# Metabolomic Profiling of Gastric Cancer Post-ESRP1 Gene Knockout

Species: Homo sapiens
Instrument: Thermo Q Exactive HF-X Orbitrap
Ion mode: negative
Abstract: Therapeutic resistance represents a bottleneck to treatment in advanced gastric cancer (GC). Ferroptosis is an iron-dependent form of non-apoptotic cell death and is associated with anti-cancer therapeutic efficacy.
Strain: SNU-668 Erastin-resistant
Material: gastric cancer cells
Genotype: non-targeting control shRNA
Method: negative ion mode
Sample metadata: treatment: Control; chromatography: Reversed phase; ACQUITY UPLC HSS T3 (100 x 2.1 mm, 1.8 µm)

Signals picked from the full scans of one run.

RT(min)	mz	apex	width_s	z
6.64	383.189	4.4e5	2	-
6.64	885.548	2.8e5	14	-
6.65	401.240	1.3e6	12	1
6.65	375.225	5.2e5	9	-
6.65	261.137	4.2e5	25	-
6.65	158.982	3.7e5	3	-
6.65	283.264	3.3e5	3	-
6.65	797.492	3.1e5	7	-
6.65	860.519	3.1e5	7	-
6.66	737.536	3.3e6	7	1
6.66	792.530	3.1e6	8	1
6.66	687.543	1.3e6	7	1
6.66	764.555	1.1e6	7	1
6.66	742.538	1.0e6	7	1
6.66	376.218	7.8e5	10	-
6.66	822.513	3.2e5	4	-
6.67	747.565	2.0e6	7	1
6.67	802.559	1.9e6	7	1
6.67	850.489	5.4e5	7	1
6.68	374.221	2.5e6	11	-
6.68	488.308	4.3e5	10	-
6.68	819.550	1.5e6	11	1
6.68	877.507	4.4e5	12	-
6.68	381.337	3.1e5	2	-
6.70	192.066	5.9e5	8	-
6.70	826.470	3.1e5	7	-
6.70	236.092	3.0e5	5	-
6.71	514.323	1.6e6	9	1
6.71	776.544	1.4e6	9	1
6.72	766.515	2.6e6	9	1
6.72	818.546	1.4e6	9	-
6.72	165.018	7.1e5	17	-
6.72	489.302	6.9e5	7	-
6.72	716.522	6.8e5	9	1
6.72	202.108	5.3e5	4	-
6.72	199.019	4.6e5	52	-
6.72	824.472	4.0e5	3	-
6.72	611.311	3.9e5	10	-
6.72	132.867	2.8e6	23	-
6.72	132.899	2.0e6	2	-
6.72	197.022	1.5e6	43	-
6.72	487.305	1.5e6	10	-
6.72	828.575	9.7e5	9	1
6.72	845.565	6.4e5	5	1
6.72	878.507	3.2e5	9	1
6.72	834.502	3.0e5	5	-
6.74	113.925	3.0e6	2	-
6.74	190.054	5.3e5	13	-
6.74	769.516	4.3e5	9	-
6.75	115.924	4.0e5	21	-
6.75	147.029	3.2e5	11	-
6.75	142.050	3.1e5	18	-
6.76	740.499	3.9e5	7	-
6.77	80.988	5.1e5	4	-
6.77	146.959	4.8e5	8	-
6.77	750.527	3.1e5	9	-
6.78	221.081	2.6e6	11	1
6.78	96.959	9.8e5	40	-
6.78	381.923	3.8e5	5	-
6.78	447.281	3.5e5	12	-
6.78	303.145	3.5e5	7	-
6.78	129.055	3.2e5	13	-
6.78	142.928	3.1e5	18	-
6.79	132.899	2.0e6	5	-
6.79	85.003	3.8e5	6	-
6.79	129.018	4.0e5	45	-
6.79	164.897	3.4e5	13	-
6.80	165.978	4.0e5	11	-
6.80	197.796	3.3e5	7	-
6.82	115.915	4.0e5	7	-
6.83	126.030	5.9e5	35	-
6.83	179.946	3.3e5	22	-
6.84	132.867	3.1e6	25	-
6.84	465.303	5.9e5	13	1
6.85	131.034	3.1e5	31	-
6.86	117.918	2.4e6	31	-
6.86	173.925	3.6e5	15	-
6.86	559.601	3.4e5	6	-
6.86	294.831	3.0e5	3	-
6.86	146.921	2.9e5	17	-
6.86	140.872	2.8e5	8	-
6.87	75.008	2.8e5	15	-
6.87	218.965	3.5e5	18	-
6.88	177.949	7.8e5	25	-
6.88	153.832	2.9e5	23	-
6.90	134.896	9.9e5	3	-
6.90	563.595	2.8e5	2	-
6.91	381.173	2.9e5	5	-
6.91	330.753	2.9e5	6	-
6.91	180.899	3.0e5	6	-
6.91	359.075	2.9e5	22	-
6.91	163.846	2.9e5	16	-
6.91	120.943	2.8e5	3	-
6.91	185.911	2.8e5	5	-
6.92	187.934	5.3e5	32	-
6.92	721.498	4.5e5	3	-
6.92	362.701	3.0e5	8	-
6.93	158.967	6.6e5	15	-
6.93	720.497	5.8e5	4	-
6.93	734.533	5.2e5	3	-
